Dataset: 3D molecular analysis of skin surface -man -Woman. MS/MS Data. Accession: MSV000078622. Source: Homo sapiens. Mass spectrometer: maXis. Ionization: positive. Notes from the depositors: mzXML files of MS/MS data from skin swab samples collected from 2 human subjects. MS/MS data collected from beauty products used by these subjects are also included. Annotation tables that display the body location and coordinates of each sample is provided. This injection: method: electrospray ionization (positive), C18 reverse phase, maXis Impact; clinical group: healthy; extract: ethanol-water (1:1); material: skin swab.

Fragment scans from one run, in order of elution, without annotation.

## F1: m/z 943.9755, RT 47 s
Major (over 20%):
617.862,795.808,794.299,604.439,766.130,773.685,817.049,638.911,464.825,495.246,587.974
Minor (up to 20%):
607.781

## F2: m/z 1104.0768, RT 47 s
Major (over 20%):
183.098,717.046,880.935,411.040,723.681,943.940,835.051,858.968,944.465
Minor (up to 20%):
955.883,951.967

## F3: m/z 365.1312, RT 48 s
Major (over 20%):
307.082,340.020,130.018,159.924,145.027,165.031,265.006
Minor (up to 20%):
218.921

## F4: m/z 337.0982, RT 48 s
Major (over 20%):
337.101,164.934
Minor (up to 20%):
145.063,285.210,191.971,279.121,183.913,191.199,278.885,320.066,320.159,191.056,335.174,170.062,245.021

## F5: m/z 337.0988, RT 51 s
Major (over 20%):
337.102
Minor (up to 20%):
197.923,189.836,213.943,291.149,312.142,224.096,195.077,297.000,335.177,335.187,201.099,335.211,156.863,332.697,286.963,288.922,294.169

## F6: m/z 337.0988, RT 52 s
Major (over 20%):
337.103,226.096
Minor (up to 20%):
223.262,249.266,263.908,267.291,168.922,295.735,143.874,286.784

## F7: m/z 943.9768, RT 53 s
Major (over 20%):
943.979,306.932,662.053,743.714,647.588,366.660,541.502,444.850,190.987,707.569,337.108,480.022,941.879,395.097,810.938,654.765,388.961,864.729

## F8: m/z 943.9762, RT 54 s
Major (over 20%):
672.330,658.437,706.616,313.050,718.955,656.855,495.051,823.827,684.174,857.731,938.559,850.106

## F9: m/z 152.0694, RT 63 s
Major (over 20%):
152.072,110.060,89.709,133.095

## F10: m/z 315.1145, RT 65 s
Major (over 20%):
149.057,188.080,139.050,144.087,189.073,285.045,213.166
Minor (up to 20%):
243.005,205.105,161.132,271.273,214.144,79.885,105.034

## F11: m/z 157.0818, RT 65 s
Major (over 20%):
157.085,110.075,117.060,97.973,113.965

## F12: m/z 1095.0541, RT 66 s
Major (over 20%):
944.991,827.538,366.134,889.100,174.054,1047.702,633.093,905.975,980.961,223.090,946.393,1088.728,175.087,599.852,953.650,96.046,1090.988,842.625

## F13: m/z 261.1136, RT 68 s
Major (over 20%):
261.112,198.102,241.005,188.083,245.070,226.013,233.069,164.926
Minor (up to 20%):
93.912

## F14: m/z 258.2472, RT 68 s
Major (over 20%):
255.778,154.991,256.122,219.210,177.808,107.084,185.908,216.929,244.124,243.123,225.887,111.947,226.246
Minor (up to 20%):
155.805

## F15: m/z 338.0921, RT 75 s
Major (over 20%):
287.294,81.892,331.681,316.129,225.833,311.061,184.097,314.150,320.287,131.036,225.884,295.198,315.160,239.235,249.037,276.285,223.161,334.318

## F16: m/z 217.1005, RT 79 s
Major (over 20%):
144.078,215.098,168.919,169.085,145.082,183.115,199.098,201.015,158.109,192.995
Minor (up to 20%):
175.000

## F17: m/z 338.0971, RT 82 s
Major (over 20%):
155.083,138.928,287.034,319.155,329.185,256.859,224.161,272.881,107.897
Minor (up to 20%):
330.258

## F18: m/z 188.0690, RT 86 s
Major (over 20%):
188.069,103.954,116.061,118.075,165.963,115.058,144.084,143.069,144.816,146.055
Minor (up to 20%):
118.131

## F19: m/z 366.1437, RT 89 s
Major (over 20%):
366.139,223.096,207.013,303.015,114.987,138.162,260.286,336.710,277.225,325.289,341.224,205.090,241.834,337.031
Minor (up to 20%):
275.175,324.765,152.890

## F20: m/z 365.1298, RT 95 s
Major (over 20%):
365.134
Minor (up to 20%):
306.880,235.143,322.299,296.108,251.171,363.182,280.890,123.920,363.311,327.267,183.102,150.092,225.146,227.121,269.022,303.181

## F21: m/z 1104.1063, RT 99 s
Major (over 20%):
183.098,885.656,458.892
Minor (up to 20%):
184.105,182.168,604.982,943.997,970.009,428.938,758.579,818.927,922.048,183.131

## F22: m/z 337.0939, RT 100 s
Major (over 20%):
167.116,295.194,242.200,276.245,181.050,165.179,77.981,335.145

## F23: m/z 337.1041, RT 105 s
Major (over 20%):
337.105
Minor (up to 20%):
157.085,265.171,300.763,223.099,313.213,291.132,136.115,131.000,236.038,225.092,288.969,105.006

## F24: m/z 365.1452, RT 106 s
Major (over 20%):
340.214,243.291,185.087,324.224,130.932,297.171,292.019,225.254,347.170,294.842,340.953,219.001,213.074,363.417,256.094,295.157
Minor (up to 20%):
304.357

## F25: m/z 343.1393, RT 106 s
Major (over 20%):
163.077
Minor (up to 20%):
252.103,219.030,233.072,281.250,127.005,325.110,105.036,164.081,329.163,199.073,285.078,341.259,163.181,305.278,269.071,326.310,268.967

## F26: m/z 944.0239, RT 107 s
Major (over 20%):
605.095,856.078,818.546,675.312,485.967,714.634,940.965,801.834,804.197,625.953,759.073,601.243,697.473,703.372,921.341,719.169,837.365,485.726

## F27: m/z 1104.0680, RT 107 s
Major (over 20%):
183.103,736.864,877.354,833.994,77.017,943.994,130.117,905.503
Minor (up to 20%):
1083.948,833.436,1043.546,399.091,91.064

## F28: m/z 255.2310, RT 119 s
Major (over 20%):
187.174,135.114,159.117,237.220,180.079,199.030,219.216,253.127,167.139,144.192,149.138,253.010,232.031,137.129,220.904
Minor (up to 20%):
235.085

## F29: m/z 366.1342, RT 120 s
Major (over 20%):
366.133,224.979,209.115,305.247,292.172,341.228,240.277,143.993,284.960,318.952,216.170,243.102

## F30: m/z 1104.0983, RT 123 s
Major (over 20%):
183.099,1021.951,677.967
Minor (up to 20%):
894.384,944.992,654.017,944.001,731.692,773.225,789.974,223.099,525.359,535.379,181.082

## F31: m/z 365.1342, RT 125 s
Major (over 20%):
365.135
Minor (up to 20%):
323.923,161.096,273.095,304.378,155.147,237.103,156.945,232.953,299.126,257.082,120.077,307.075,218.009,279.161,267.067,251.092,240.820

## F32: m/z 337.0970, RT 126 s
Major (over 20%):
180.905,183.099,220.115,312.991,209.161,272.122,317.223,271.899,279.184,234.036,335.185,208.945,209.118,318.213,322.377,279.121,130.984,327.162

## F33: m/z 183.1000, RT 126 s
Major (over 20%):
183.100,141.959,164.946,123.079,142.952,181.075,130.954,146.939,124.050,131.972,140.953,163.075,113.963,129.034,159.966,98.964,97.971
Minor (up to 20%):
125.057

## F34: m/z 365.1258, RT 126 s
Major (over 20%):
202.224,216.803,346.995,267.946,295.208,325.878,222.042,123.084,298.173,330.081,342.181,184.981,139.950,254.097

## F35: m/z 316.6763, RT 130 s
Major (over 20%):
149.063,103.970,255.012,281.100,105.034,196.124,125.099,314.277,199.000,279.228,295.933,151.072,315.157,149.116,226.070
Minor (up to 20%):
190.841

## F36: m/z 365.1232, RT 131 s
Major (over 20%):
235.061,277.995,314.909,165.051,342.166,222.122,316.097,171.068,173.115,243.133,266.300,163.025,172.093,363.258,299.119,323.400,265.992,361.212

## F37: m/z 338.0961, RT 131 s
Major (over 20%):
227.812,244.893,302.091,239.075,310.991,148.162,251.036,236.154

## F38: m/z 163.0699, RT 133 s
Major (over 20%):
105.033,140.028
Minor (up to 20%):
123.411

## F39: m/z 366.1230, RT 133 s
Major (over 20%):
354.081,140.044,139.997,192.768,141.090,237.913,90.920,114.020

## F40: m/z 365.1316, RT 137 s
Major (over 20%):
365.135
Minor (up to 20%):
363.250,323.227,345.243,243.943,281.330,320.970,229.054,293.217,300.004,303.115,323.171,342.925,206.115,324.037,324.188,363.287,263.204

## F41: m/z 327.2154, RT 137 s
Major (over 20%):
286.273,267.265,214.010,238.042,290.043,197.053,140.186,199.010,217.090,283.092,285.272,291.183,325.199,196.087
Minor (up to 20%):
303.285,289.098

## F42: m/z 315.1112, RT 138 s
Major (over 20%):
149.060,230.928,247.055,229.090,264.241,294.008,159.999,257.245,287.054,296.289,275.042,105.036,173.959,106.040,146.146
Minor (up to 20%):
125.090,272.921,313.209

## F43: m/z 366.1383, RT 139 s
Major (over 20%):
366.139,236.099,345.143,205.238,231.064,192.881,310.204,364.354,341.239,323.239
Minor (up to 20%):
307.029,363.993,267.024

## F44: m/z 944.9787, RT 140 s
Major (over 20%):
944.993,694.983,910.120,822.183,729.518,768.015,619.159,805.309,883.276,545.795,492.968,562.579,803.779,504.270,937.573,751.900,636.052,800.983

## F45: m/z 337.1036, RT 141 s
Major (over 20%):
337.103
Minor (up to 20%):
303.916,223.066,335.210,293.061,188.004,319.293,319.219,320.130,224.036,251.095,183.032,279.906,249.905,144.099,168.989,218.862,171.058

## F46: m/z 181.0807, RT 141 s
Major (over 20%):
97.970,159.970,141.958,139.969,119.087,113.965,165.092,155.098,146.929,124.052,142.937,157.966,120.945
Minor (up to 20%):
97.059

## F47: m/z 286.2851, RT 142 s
Major (over 20%):
264.931,145.128,173.154,284.108,123.082,196.082,261.238,151.152,201.970,107.088,272.172,232.929,209.953,229.087

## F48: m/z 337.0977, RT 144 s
Major (over 20%):
337.103
Minor (up to 20%):
295.256,335.183,139.116,253.140,286.822,285.176,319.180,197.151,312.125,322.310,306.741,100.078,295.198,198.097,190.883,284.930,202.035

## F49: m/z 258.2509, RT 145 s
Major (over 20%):
217.076,223.138,217.994,117.093,252.947,209.193

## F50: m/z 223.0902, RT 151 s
Major (over 20%):
223.093,141.959,91.050,148.189,191.006,204.785,132.955,91.970,182.055,153.099,159.119,104.055,207.093,144.072,184.943
Minor (up to 20%):
113.074,221.077,203.006

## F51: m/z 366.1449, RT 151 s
Major (over 20%):
360.391,349.201,342.424,364.195,145.161,203.035,300.139,225.113,305.250,344.165,205.125,245.098,251.076,349.153,148.973,358.135,108.927,163.106

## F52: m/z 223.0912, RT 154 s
Major (over 20%):
223.094,108.046,165.105,178.065,192.045,93.862,189.131,154.981,189.034,221.083,80.113,150.095,164.982,139.066,139.047,137.069,167.108,209.014

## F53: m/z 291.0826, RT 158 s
Major (over 20%):
123.045,139.041,207.063,231.047,249.077,165.056,140.108,153.057,208.071,119.091,169.090,151.032,244.037,267.054,248.980,291.083,91.054,111.046

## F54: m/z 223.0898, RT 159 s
Major (over 20%):
111.857,123.117,165.171,221.076,197.165,165.092,185.086,205.133,207.142,109.095,206.132,189.080,195.063

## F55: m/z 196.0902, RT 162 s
Major (over 20%):
138.067,181.086,196.092,130.906,181.050,154.961,177.089,190.130

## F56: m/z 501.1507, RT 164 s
Major (over 20%):
387.083,123.044,299.160,489.694,167.067,289.098,499.277,215.147,459.229,277.073,220.021,371.218,130.067,212.101,353.170,207.068,406.674,318.107

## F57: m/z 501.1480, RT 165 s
Major (over 20%):
303.147,385.085,355.095,158.991,252.036,386.191,295.198,406.088,432.730,494.751,291.084,484.708,498.596,299.161,265.096,312.998,196.118,212.229

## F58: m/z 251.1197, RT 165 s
Major (over 20%):
230.076,127.012,249.062,192.025,249.113,232.076,161.056,128.062,237.119,211.983,208.100,131.054,209.956,221.109,145.063,174.004,143.035,211.042

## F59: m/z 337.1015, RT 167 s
Major (over 20%):
337.103
Minor (up to 20%):
308.951,195.107,254.091,281.170,146.052,335.174,199.950,288.097,136.855,317.092,326.155,199.056,285.071,321.138,118.068,300.346,262.971

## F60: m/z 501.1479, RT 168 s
Major (over 20%):
263.055,257.098,284.151,499.294,124.995,243.036,164.055,437.883,110.076,285.122,337.108,368.152,183.118,241.150,261.115,238.810,206.115,272.106
